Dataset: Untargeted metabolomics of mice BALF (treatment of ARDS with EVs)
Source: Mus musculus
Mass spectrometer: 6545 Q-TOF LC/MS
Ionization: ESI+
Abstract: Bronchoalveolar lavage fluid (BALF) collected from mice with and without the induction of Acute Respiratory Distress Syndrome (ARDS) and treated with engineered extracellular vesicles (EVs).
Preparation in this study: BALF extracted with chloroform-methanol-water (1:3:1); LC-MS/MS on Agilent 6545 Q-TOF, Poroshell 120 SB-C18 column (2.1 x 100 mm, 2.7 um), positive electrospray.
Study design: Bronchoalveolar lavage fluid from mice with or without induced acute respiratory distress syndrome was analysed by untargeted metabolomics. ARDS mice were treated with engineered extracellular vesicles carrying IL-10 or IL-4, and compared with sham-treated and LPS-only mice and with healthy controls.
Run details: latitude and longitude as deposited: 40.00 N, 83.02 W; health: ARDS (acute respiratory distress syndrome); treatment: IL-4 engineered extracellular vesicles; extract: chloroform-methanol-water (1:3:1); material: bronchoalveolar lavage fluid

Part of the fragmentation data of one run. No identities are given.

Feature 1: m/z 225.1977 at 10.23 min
(84.9599,999)
(160.9876,608)
(225.1970,484)
(157.9270,481)
(192.9396,368)
(146.0234,315)
(174.0128,257)
(163.9363,255)
(126.0924,235)
(97.0633,230)

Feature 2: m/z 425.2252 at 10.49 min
(425.2234,999)
(417.2390,45)
(188.1066,18)
(417.7397,12)
(389.2369,10)
(177.1115,7)
(351.7704,7)
(360.8877,6)
(415.6547,5)

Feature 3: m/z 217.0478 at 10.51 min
(198.9322,999)
(142.9837,862)
(56.9630,429)
(166.9917,395)
(55.0548,292)
(171.1338,259)
(122.9668,146)
(184.9597,121)
(161.0109,74)
(143.0294,59)

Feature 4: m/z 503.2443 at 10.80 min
(480.2423,999)
(480.7424,523)
(458.2273,301)
(233.0716,182)
(458.7310,131)
(481.2451,111)
(277.0934,86)
(436.2143,73)
(189.0444,63)
(81.0323,36)

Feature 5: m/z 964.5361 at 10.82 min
(964.5353,999)
(960.4018,70)
(962.8868,61)
(961.6796,56)
(806.1200,53)
(827.8746,53)
(907.2350,52)
(962.0563,52)
(820.2739,52)
(870.7128,52)

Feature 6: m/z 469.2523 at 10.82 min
(469.2509,999)
(461.2713,71)
(196.0871,14)
(365.1556,11)
(133.0835,9)
(463.8214,7)
(191.0492,6)
(437.8766,6)

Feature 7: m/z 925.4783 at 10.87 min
(923.8053,999)
(923.2662,849)
(923.9022,621)
(923.5369,515)
(910.3932,482)
(900.2805,466)
(922.7215,455)
(922.0375,438)
(884.9021,438)
(910.2568,428)

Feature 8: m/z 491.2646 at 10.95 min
(491.2643,999)
(483.2838,31)
(284.1443,10)
(133.0853,5)

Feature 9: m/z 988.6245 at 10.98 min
(988.6235,999)
(986.5443,131)
(986.0878,126)
(986.6514,84)
(984.7712,64)
(984.8663,64)
(873.5912,62)
(985.3296,62)
(940.1591,61)
(953.4063,61)

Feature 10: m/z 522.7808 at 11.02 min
(522.7787,999)
(491.2611,309)
(491.7682,115)
(221.1394,76)
(491.3778,75)
(513.2449,56)
(510.2770,48)
(482.7455,44)
(477.1682,25)
(513.3019,23)

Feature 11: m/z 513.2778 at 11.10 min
(513.2769,999)
(505.2916,44)
(104.0391,16)
(284.1411,13)
(306.1554,11)
(471.4597,8)
(463.8804,8)

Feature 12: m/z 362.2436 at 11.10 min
(352.2405,999)
(100.1118,518)
(343.2342,504)
(362.2421,469)
(352.7441,286)
(343.7349,224)
(293.6816,206)
(209.1620,105)
(334.7334,103)
(139.0843,103)

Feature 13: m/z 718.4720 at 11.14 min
(718.4709,999)
(716.0407,49)
(716.5554,43)
(694.5005,40)
(716.7410,37)
(716.4236,37)
(714.4738,37)
(688.9038,37)
(716.2926,36)
(712.3526,36)

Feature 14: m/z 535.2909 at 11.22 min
(535.2900,999)
(527.3049,37)
(133.0886,10)
(417.2226,8)
(350.6843,8)
(505.2958,7)
(328.6673,6)
(408.2378,5)
(89.0568,5)
(394.8095,5)

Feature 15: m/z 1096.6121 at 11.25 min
(1096.6123,999)
(1094.9222,91)
(1094.7465,68)
(1094.0266,67)
(1094.2794,67)
(1070.7396,62)
(1082.6295,61)
(1082.5157,61)
(973.9659,61)
(1088.8052,60)

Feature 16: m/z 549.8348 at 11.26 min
(549.8325,999)
(547.2888,47)
(547.5319,45)
(547.1273,39)
(89.0594,36)
(541.2901,35)
(439.2268,32)
(541.5488,30)
(513.8603,22)
(482.1478,18)

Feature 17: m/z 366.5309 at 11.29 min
(155.1024,999)
(89.0567,660)
(133.0864,490)
(221.1346,466)
(352.2012,419)
(359.8570,415)
(276.1541,357)
(217.1201,346)
(343.9487,266)
(221.1048,266)

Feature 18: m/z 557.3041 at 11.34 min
(557.3042,999)
(536.9549,19)
(129.0693,15)
(219.1252,10)
(527.8050,10)
(549.3149,10)
(188.0952,10)
(513.2824,9)
(298.1646,9)
(177.1103,7)

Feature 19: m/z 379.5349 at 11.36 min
(89.0587,999)
(284.1341,680)
(233.0715,480)
(277.0954,467)
(189.0435,395)
(240.1110,370)
(133.0871,321)
(321.1179,319)
(67.0151,288)
(262.1244,287)

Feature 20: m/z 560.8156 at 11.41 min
(133.0855,999)
(89.0592,798)
(221.1395,771)
(199.1249,546)
(177.1119,511)
(353.2153,430)
(265.1689,362)
(117.0898,247)
(331.7105,201)
(441.2644,201)

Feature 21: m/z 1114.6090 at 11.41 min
(1114.6060,999)
(1111.4495,74)
(951.5298,72)
(1112.4122,57)
(805.8297,22)
(130.9457,8)
(951.6031,8)
(306.2118,7)
(1111.8041,6)

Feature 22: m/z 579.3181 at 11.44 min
(579.3183,999)
(575.1506,15)
(498.1399,15)
(575.6254,15)
(133.0833,7)
(549.3223,7)
(571.3489,6)
(177.1148,6)
(333.7695,5)
(577.2792,5)

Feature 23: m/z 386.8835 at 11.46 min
(89.0609,999)
(152.0610,646)
(131.0591,449)
(133.0863,381)
(64.0076,290)
(196.0882,271)
(86.0189,248)
(174.0722,227)
(218.0991,184)
(90.0623,167)

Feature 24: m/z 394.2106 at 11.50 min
(394.2094,999)
(133.0817,19)
(344.1763,14)
(369.8892,9)
(337.2584,9)
(388.2098,7)

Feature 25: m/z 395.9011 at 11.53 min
(395.9014,999)
(177.1120,46)
(133.0873,37)
(301.8404,29)
(155.1005,22)
(144.0767,21)
(199.1248,19)
(254.1432,16)
(317.1842,15)
(210.1126,12)

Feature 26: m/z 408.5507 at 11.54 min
(89.0600,999)
(133.0844,737)
(219.0995,390)
(233.0688,376)
(67.0154,375)
(321.1191,348)
(393.8709,343)
(284.1400,342)
(221.1388,280)
(160.0580,269)

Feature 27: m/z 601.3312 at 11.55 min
(601.3306,999)
(593.3439,16)
(561.3558,16)
(599.3414,15)
(509.3038,13)
(579.8136,8)
(133.0880,7)
(89.0567,6)
(221.1379,6)
(427.8614,6)

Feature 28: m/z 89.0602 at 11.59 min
(89.0594,999)
(60.9483,188)
(74.9812,140)

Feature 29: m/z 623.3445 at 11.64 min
(623.3441,999)
(470.5245,13)
(608.8930,12)
(89.0590,9)
(328.1753,9)
(177.1127,7)
(591.0295,7)
(615.3614,5)

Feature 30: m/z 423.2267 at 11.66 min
(423.2260,999)
(89.0588,44)
(67.0146,33)
(133.0855,32)
(233.0734,30)
(102.0675,21)
(364.8533,19)
(262.1293,18)
(277.0960,15)
(347.1393,15)

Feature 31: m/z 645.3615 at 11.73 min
(645.3585,999)
(643.5720,20)
(621.7667,18)
(617.7603,18)
(582.6857,17)
(642.2447,17)
(133.0859,12)
(177.1119,10)
(262.1285,9)
(637.8763,9)

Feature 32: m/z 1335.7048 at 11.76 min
(1335.7080,999)
(1333.5258,72)
(1150.4734,58)
(1331.1425,58)
(1332.9620,58)
(1333.3525,57)
(1316.8701,57)
(1289.6971,46)
(289.0912,41)
(629.7654,31)

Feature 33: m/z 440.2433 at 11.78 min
(440.2491,999)
(155.0663,29)
(199.0961,28)
(221.1412,23)
(243.1203,21)
(432.9049,19)
(166.0875,19)
(68.0217,18)
(263.1087,17)
(434.2246,15)

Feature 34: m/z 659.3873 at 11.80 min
(659.3868,999)
(133.0861,15)
(89.0599,13)
(232.1244,7)
(177.1096,6)

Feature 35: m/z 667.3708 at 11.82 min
(667.3704,999)
(665.6944,20)
(657.4890,17)
(652.2748,17)
(662.5798,17)
(660.5360,13)
(659.3854,11)
(276.1518,9)
(665.6312,8)
(665.7994,6)

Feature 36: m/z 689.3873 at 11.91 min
(689.3834,999)
(681.4006,18)
(613.9587,18)
(681.0875,17)
(687.8211,17)
(133.0885,10)
(659.3744,10)
(496.2864,10)
(177.1115,8)
(188.1016,8)

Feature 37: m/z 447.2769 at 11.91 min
(447.2766,999)
(177.1134,45)
(221.1400,39)
(133.0858,38)
(243.1541,35)
(265.1665,34)
(199.1286,28)
(155.0993,25)
(89.0605,25)
(287.1792,14)

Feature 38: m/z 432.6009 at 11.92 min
(243.1547,999)
(89.0592,530)
(199.1240,503)
(265.1647,427)
(221.1383,333)
(353.2146,236)
(133.0858,220)
(124.0816,212)
(309.1960,176)
(411.9191,136)

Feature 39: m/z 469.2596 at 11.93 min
(469.2558,999)
(89.0603,280)
(133.0852,167)
(111.0427,159)
(195.0614,129)
(175.0566,104)
(177.1134,78)
(219.0809,71)
(459.0089,70)
(121.0446,66)

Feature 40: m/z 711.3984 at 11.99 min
(711.3967,999)
(681.9024,21)
(681.3989,20)
(706.3835,18)
(709.2684,17)
(62.9167,14)
(703.4066,14)
(133.0854,14)
(670.8738,13)
(539.2347,12)

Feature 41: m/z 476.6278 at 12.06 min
(243.1540,999)
(177.1144,785)
(265.1650,764)
(221.1395,742)
(89.0610,486)
(133.0854,457)
(199.1279,428)
(287.1793,338)
(309.1934,275)
(397.2402,231)

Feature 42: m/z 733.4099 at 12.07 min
(733.4085,999)
(683.6109,20)
(727.5175,20)
(729.5392,20)
(725.0900,20)
(703.4135,18)
(604.6022,17)
(725.4193,11)
(133.0868,9)
(463.8511,5)

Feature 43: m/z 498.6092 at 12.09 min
(491.9656,999)
(199.0919,751)
(251.8136,651)
(492.9420,603)
(483.5919,591)
(287.1507,564)
(133.0866,496)
(113.0169,352)
(353.2182,339)
(315.8300,317)

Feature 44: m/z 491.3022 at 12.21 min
(491.3032,999)
(221.1379,54)
(243.1524,41)
(133.0856,25)
(177.1128,18)
(199.1275,14)
(89.0596,14)
(265.1637,12)
(375.2320,11)
(287.1752,8)

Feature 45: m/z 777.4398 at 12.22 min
(777.4354,999)
(133.0825,19)
(747.4369,18)
(753.9789,15)
(757.0515,15)
(773.8074,14)
(166.0905,10)
(210.1198,10)
(177.1121,10)
(221.1351,6)

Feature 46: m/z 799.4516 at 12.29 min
(799.4488,999)
(796.8879,13)
(796.2877,12)
(440.9351,9)
(189.0441,7)
(769.9594,7)
(441.2749,6)
(492.0435,6)
(133.0862,6)
(734.8726,5)

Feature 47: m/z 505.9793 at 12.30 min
(505.9786,999)
(177.1125,36)
(265.1647,36)
(243.1552,32)
(221.1389,28)
(133.0878,20)
(309.1910,19)
(89.0598,18)
(287.1807,14)
(397.2438,9)

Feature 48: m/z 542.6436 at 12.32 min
(133.0874,999)
(287.1791,610)
(232.1293,581)
(243.1572,392)
(210.1130,320)
(177.1113,317)
(221.1441,304)
(276.1557,301)
(188.1021,290)
(527.9753,287)

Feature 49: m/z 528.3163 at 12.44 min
(528.3154,999)
(254.1480,23)
(255.1458,23)
(514.6531,20)
(355.2171,18)
(353.2147,16)
(210.1201,16)
(73.0190,14)
(309.1940,14)
(287.1706,14)

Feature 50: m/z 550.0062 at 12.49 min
(550.0045,999)
(265.1667,36)
(221.1387,35)
(177.1129,30)
(89.0599,21)
(133.0861,20)
(243.1524,19)
(287.1789,18)
(331.2038,13)
(199.1241,11)

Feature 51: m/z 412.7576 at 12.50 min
(412.7565,999)
(177.1129,125)
(221.1391,103)
(243.1536,87)
(265.1669,79)
(199.1267,60)
(89.0595,56)
(102.0665,35)
(133.0904,32)
(190.1210,28)

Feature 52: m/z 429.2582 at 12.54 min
(429.2570,999)
(424.0042,54)
(424.5150,51)
(424.9932,30)
(265.1645,30)
(294.8538,30)
(193.1072,29)
(177.1147,27)
(423.0734,24)
(424.2672,23)

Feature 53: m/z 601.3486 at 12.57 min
(601.3550,999)
(133.0842,8)
(221.1378,7)
(146.0940,7)
(419.2491,6)
(134.0833,6)

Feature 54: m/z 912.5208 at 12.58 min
(912.5226,999)
(912.0475,12)
(911.6709,6)

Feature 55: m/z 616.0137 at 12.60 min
(616.0157,999)
(608.6679,16)
(594.6573,15)
(610.0118,11)
(474.2796,10)
(537.6074,10)
(353.1792,9)
(603.1625,7)
(134.0905,7)
(609.6661,7)

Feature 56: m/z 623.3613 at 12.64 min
(623.3613,999)
(621.6301,18)
(621.4553,15)
(615.9185,15)
(620.1949,15)
(279.8235,12)
(144.0744,11)
(596.8281,11)
(579.6469,10)
(179.0994,10)

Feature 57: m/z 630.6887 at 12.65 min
(630.6877,999)
(532.9362,15)
(521.6270,12)
(616.0157,9)
(144.0778,9)
(609.6824,9)
(624.3514,8)
(310.1964,7)
(614.0064,7)
(89.0616,6)

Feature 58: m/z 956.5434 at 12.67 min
(956.5458,999)
(954.6741,12)
(746.0660,11)
(947.9327,11)
(881.9550,11)
(487.7705,10)
(946.0204,8)
(882.0596,7)
(934.5178,6)
(935.7952,6)

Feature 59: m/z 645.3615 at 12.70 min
(645.3647,999)
(643.5358,9)
(636.5698,9)
(631.0186,7)
(638.3549,7)
(485.7662,7)
(623.6877,6)
(188.1077,6)

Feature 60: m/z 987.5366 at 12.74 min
(987.5436,999)
(964.5294,47)
(980.1950,24)
(976.6683,24)
(974.6972,23)
(978.5519,13)
(265.1518,11)
(957.5746,10)
(965.0320,9)
(985.5029,7)

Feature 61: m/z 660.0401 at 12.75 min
(660.0383,999)
(654.9105,14)
(656.6710,14)
(658.0255,13)
(636.4046,11)
(639.3578,11)
(652.7111,11)
(210.1154,10)
(650.6517,9)
(280.8197,8)

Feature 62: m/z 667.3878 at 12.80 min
(667.3871,999)
(89.0582,25)
(651.3514,17)
(583.5177,14)
(658.6624,14)
(651.5067,14)
(664.0563,14)
(665.5925,14)
(547.3361,14)
(659.2747,14)

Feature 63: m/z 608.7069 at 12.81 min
(608.7077,999)
(89.0617,42)
(133.0875,36)
(441.2796,31)
(221.1384,29)
(580.2668,29)
(580.0315,21)
(265.1650,21)
(287.1763,20)
(491.3123,18)

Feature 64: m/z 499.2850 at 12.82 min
(499.2857,999)
(495.2964,90)
(243.1497,49)
(177.1118,28)
(496.0452,25)
(263.1361,22)
(488.2641,21)
(175.0868,20)
(134.0940,20)
(485.0551,20)

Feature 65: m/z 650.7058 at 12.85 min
(650.7064,999)
(643.7308,60)
(642.2482,45)
(240.1172,45)
(646.8754,43)
(284.1454,40)
(265.1703,30)
(507.3072,27)
(204.7735,20)
(133.0828,19)

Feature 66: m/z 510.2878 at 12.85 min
(510.2888,999)
(506.3019,31)
(506.5434,28)
(265.1685,21)
(321.8449,21)
(501.2807,20)
(505.5654,19)
(505.0468,18)
(402.1721,18)
(307.1706,18)

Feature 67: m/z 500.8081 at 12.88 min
(500.8076,999)
(221.1373,32)
(133.0849,32)
(102.0672,26)
(243.1565,26)
(345.8711,22)
(89.0582,20)
(382.9000,19)
(367.9012,19)
(397.2449,18)

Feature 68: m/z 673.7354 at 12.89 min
(673.7355,999)
(89.0596,75)
(177.1122,53)
(653.0529,34)
(456.6555,22)
(608.7085,21)
(144.0775,21)
(668.0536,18)
(603.5654,18)
(474.2751,18)

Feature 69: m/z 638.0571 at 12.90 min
(638.0583,999)
(89.0611,49)
(133.0871,35)
(199.1284,27)
(463.2800,25)
(634.1806,25)
(602.7009,22)
(609.3679,19)
(264.1580,19)
(265.1656,18)

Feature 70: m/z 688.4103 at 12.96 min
(688.4088,999)
(133.0872,65)
(685.8338,35)
(560.4428,34)
(676.8962,34)
(621.8356,34)
(649.6884,33)
(685.2128,33)
(649.2983,33)
(682.7273,32)

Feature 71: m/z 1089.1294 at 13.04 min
(1089.1296,999)
(484.1911,13)
(1087.2095,6)

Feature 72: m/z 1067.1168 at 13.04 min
(1067.1169,999)
(985.9188,17)
(982.5012,7)
(791.7177,7)

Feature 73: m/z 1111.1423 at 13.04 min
(1111.1422,999)
(735.5231,14)
(522.3951,7)
(960.1757,6)

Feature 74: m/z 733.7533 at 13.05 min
(733.7524,999)
(731.5250,12)
(375.2307,10)
(685.2889,9)
(98.1105,6)
(726.4166,5)
(630.7173,5)

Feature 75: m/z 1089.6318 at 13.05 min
(1089.6300,999)
(1087.4696,28)
(1087.2898,21)
(1087.8589,21)
(857.3737,21)
(1035.1858,9)

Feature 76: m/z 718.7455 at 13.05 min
(718.7454,999)
(717.0460,28)
(133.0869,24)
(533.7170,22)
(716.9978,22)
(713.2474,21)
(703.9437,18)
(188.1034,15)
(712.4229,15)
(111.0382,14)

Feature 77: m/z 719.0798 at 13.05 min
(719.0768,999)
(714.5711,21)
(659.2101,19)
(391.2101,13)
(441.2758,11)
(177.1104,9)
(89.0594,8)
(266.1718,8)
(133.0784,6)
(601.7888,6)

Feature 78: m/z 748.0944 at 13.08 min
(748.0938,999)
(739.6191,17)
(740.8311,17)
(166.0909,13)
(726.4141,11)
(739.6951,7)
(740.9137,6)
(739.7387,6)

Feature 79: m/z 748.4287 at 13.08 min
(748.4279,999)
(745.0364,19)
(746.0991,18)
(744.8871,18)
(672.8793,17)
(733.3351,15)
(733.3646,11)
(726.7528,11)
(741.7585,9)
(569.2104,8)

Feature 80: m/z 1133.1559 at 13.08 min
(1133.1554,999)
(1102.6693,14)
(620.5092,13)
(930.6984,8)

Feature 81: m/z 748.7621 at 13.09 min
(748.7598,999)
(744.9635,20)
(746.2460,16)
(694.1621,15)
(166.0912,12)
(613.4897,10)
(724.2575,8)
(276.1511,8)
(747.0941,7)

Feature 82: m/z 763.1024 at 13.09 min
(763.1016,999)
(759.7261,17)
(758.4908,17)
(758.9230,17)
(188.1073,17)
(755.7496,16)
(416.2257,14)
(742.0675,13)
(755.0344,12)
(761.0250,9)

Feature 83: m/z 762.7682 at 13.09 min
(762.7692,999)
(737.3047,20)
(750.9055,20)
(758.9618,20)
(755.7545,12)
(744.7006,10)
(751.0989,9)
(743.0258,9)
(688.0044,7)
(748.4109,6)

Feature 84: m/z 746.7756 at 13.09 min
(746.7767,999)
(210.1155,30)
(744.2590,22)
(610.3154,22)
(739.1434,22)
(744.7645,21)
(280.1526,21)
(89.0589,19)
(703.3796,12)
(221.1418,11)

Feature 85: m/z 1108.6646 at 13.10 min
(1108.6644,999)
(1105.4198,23)
(1106.9481,22)
(1105.2133,15)
(254.1506,7)
(1023.6580,6)

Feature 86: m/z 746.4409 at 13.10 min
(746.4393,999)
(741.1572,21)
(742.4708,20)
(744.2131,20)
(737.6784,19)
(743.9108,19)
(743.7533,19)
(733.6636,19)
(717.9465,19)
(744.4739,19)

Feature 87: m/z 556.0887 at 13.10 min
(556.0898,999)
(221.1388,36)
(243.1512,23)
(177.1116,21)
(544.8332,20)
(166.0877,20)
(71.0487,19)
(287.1809,18)
(331.7095,17)
(235.8116,16)

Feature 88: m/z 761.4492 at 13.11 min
(761.4482,999)
(669.2800,24)
(757.1783,23)
(756.0847,23)
(747.4233,23)
(731.3094,23)
(353.6826,19)
(276.1515,18)
(654.5998,15)
(733.4202,13)

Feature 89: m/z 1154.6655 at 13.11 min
(1154.6650,999)
(1152.4835,10)
(1152.5345,7)
(848.7772,6)
(1132.6367,6)
(886.8010,5)

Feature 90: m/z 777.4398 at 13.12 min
(777.4425,999)
(773.6614,16)
(775.5027,16)
(772.7214,15)
(774.0493,15)
(722.3591,15)
(763.4477,15)
(756.4235,15)
(724.6123,15)
(773.8213,11)

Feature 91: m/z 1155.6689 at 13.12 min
(1155.6676,999)
(1118.4241,8)

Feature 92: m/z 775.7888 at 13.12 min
(775.7884,999)
(772.7553,25)
(771.2472,21)
(748.5782,21)
(721.4893,20)
(773.0638,20)
(772.5424,20)
(760.8128,20)
(133.0844,18)
(756.7495,15)

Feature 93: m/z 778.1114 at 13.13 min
(778.1108,999)
(775.5192,43)
(746.1219,24)
(776.3105,22)
(760.6099,21)
(772.8754,18)
(714.9782,18)
(646.7502,15)
(701.5059,13)
(684.8611,10)

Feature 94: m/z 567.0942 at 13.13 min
(567.0925,999)
(265.1632,39)
(367.8906,27)
(353.2131,26)
(80.0570,26)
(146.0910,24)
(67.0123,23)
(463.2800,22)
(465.2566,22)
(470.9628,21)

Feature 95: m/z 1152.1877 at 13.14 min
(1152.1902,999)
(1127.8015,18)
(1125.9569,18)
(1122.1766,16)
(1146.6613,10)
(947.3309,8)
(309.1761,8)
(1144.1710,7)

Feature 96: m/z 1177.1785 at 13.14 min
(1177.1782,999)
(1071.1008,21)
(1155.7183,21)

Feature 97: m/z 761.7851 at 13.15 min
(761.7856,999)
(756.5160,34)
(758.2618,30)
(760.1834,28)
(758.1130,27)
(594.9012,26)
(755.4296,24)
(737.3765,22)
(757.0077,19)
(307.1589,18)

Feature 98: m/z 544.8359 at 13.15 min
(544.8339,999)
(243.1533,76)
(265.1677,73)
(512.0714,40)
(177.1124,40)
(459.2765,34)
(485.2921,33)
(448.9989,31)
(221.1389,28)
(288.1787,23)

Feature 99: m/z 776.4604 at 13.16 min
(776.4585,999)
(210.1180,43)
(772.1196,25)
(731.1906,25)
(774.6457,25)
(743.7750,25)
(773.5383,25)
(767.4149,25)
(770.2907,24)
(772.8428,24)

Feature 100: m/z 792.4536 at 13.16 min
(792.4528,999)
(788.1901,20)
(704.1799,20)
(766.7466,20)
(786.2900,20)
(706.0029,20)
(767.9525,20)
(784.4560,17)
(382.8883,14)
(715.5045,12)

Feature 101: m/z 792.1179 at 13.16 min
(792.1182,999)
(766.2647,21)
(781.1863,21)
(789.8773,21)
(780.3229,21)
(790.5204,21)
(781.7100,21)
(776.5486,21)
(782.6280,21)
(788.8467,21)

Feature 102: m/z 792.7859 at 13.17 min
(792.7863,999)
(790.9076,38)
(790.1116,38)
(790.2028,26)
(788.5546,25)
(769.9207,19)
(780.5819,19)
(769.0018,13)
(774.3916,10)
(751.2925,10)

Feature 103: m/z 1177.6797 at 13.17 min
(1177.6846,999)
(1175.5464,26)
(1176.0288,22)
(1175.4113,22)
(899.0633,9)

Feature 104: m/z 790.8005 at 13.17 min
(790.8008,999)
(786.9617,45)
(787.4813,32)
(788.2521,31)
(787.0330,30)
(788.0591,29)
(732.5119,28)
(789.2202,28)
(767.8018,26)
(188.1048,25)

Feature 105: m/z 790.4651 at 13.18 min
(790.4647,999)
(788.9600,35)
(788.5861,30)
(772.3359,30)
(786.7980,29)
(744.1643,26)
(554.4730,26)
(765.5330,24)
(637.8195,21)
(785.6560,19)

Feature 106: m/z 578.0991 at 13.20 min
(578.1006,999)
(243.1528,35)
(309.1931,29)
(124.0804,29)
(111.0425,26)
(155.0994,25)
(543.6429,21)
(441.2710,20)
(177.1152,19)
(80.0572,19)

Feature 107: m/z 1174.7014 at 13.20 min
(1174.7006,999)
(1171.7010,37)
(1155.4370,37)
(1154.2766,36)
(1127.2649,34)
(1160.1155,27)
(1169.8484,27)
(177.1111,21)
(760.6990,13)
(914.0981,9)

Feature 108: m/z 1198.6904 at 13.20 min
(1198.6909,999)
(1153.0435,24)
(1153.1733,7)
(1197.0208,7)

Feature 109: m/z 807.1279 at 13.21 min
(807.1270,999)
(804.2246,48)
(805.5884,22)
(804.7708,22)
(674.6712,22)
(805.1882,22)
(805.3777,22)
(804.1044,21)
(804.5201,20)
(761.1118,13)

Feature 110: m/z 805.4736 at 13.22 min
(805.4769,999)
(89.0612,53)
(798.5975,39)
(802.7202,38)
(803.2173,33)
(802.6512,32)
(793.5100,32)
(775.2166,32)
(736.1007,32)
(798.4828,32)

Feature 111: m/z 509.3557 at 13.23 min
(509.3531,999)
(266.1737,890)
(500.8848,83)
(499.8856,71)
(407.3044,66)
(307.1618,57)
(500.2485,39)
(278.1470,27)
(224.1084,24)
(474.4124,22)

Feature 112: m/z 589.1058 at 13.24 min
(589.1040,999)
(221.1385,64)
(265.1664,57)
(553.8206,41)
(585.8831,41)
(244.8174,41)
(123.0781,36)
(323.8718,36)
(133.0863,27)
(587.5809,26)

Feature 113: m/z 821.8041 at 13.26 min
(821.8040,999)
(819.9919,87)
(820.1900,55)
(818.9716,54)
(818.4542,34)
(819.0439,30)
(819.1485,29)
(819.3194,29)
(803.5805,27)
(818.3864,27)

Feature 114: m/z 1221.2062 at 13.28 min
(1221.2076,999)
(1219.0039,56)
(1219.1255,51)
(1218.8611,49)
(954.4426,49)
(1126.8601,48)
(1179.0079,47)
(816.9995,41)
(1201.5802,24)
(1179.1293,10)

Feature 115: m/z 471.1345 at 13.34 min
(425.1278,999)
(185.0121,966)
(471.1344,660)
(124.9920,569)
(245.0493,364)
(98.9759,288)
(263.0552,209)
(102.0682,137)
(305.0719,135)
(233.0478,133)

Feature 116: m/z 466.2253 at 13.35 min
(466.2252,999)
(80.0495,305)
(387.1843,104)
(105.0678,20)
(409.1585,14)
(433.8592,12)
(428.8006,7)
(464.2629,7)
(81.0525,6)

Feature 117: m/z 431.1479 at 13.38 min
(431.1457,999)
(311.0873,445)
(387.1804,169)
(414.1835,167)
(426.0080,127)
(225.0505,74)
(399.0377,70)
(413.0669,69)
(413.9517,64)
(162.9414,52)

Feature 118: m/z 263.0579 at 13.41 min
(230.8868,999)
(184.9866,793)
(69.0323,782)
(263.0545,735)
(185.0501,619)
(70.0354,492)
(219.1210,454)
(208.9277,450)
(223.0216,429)
(93.0665,373)
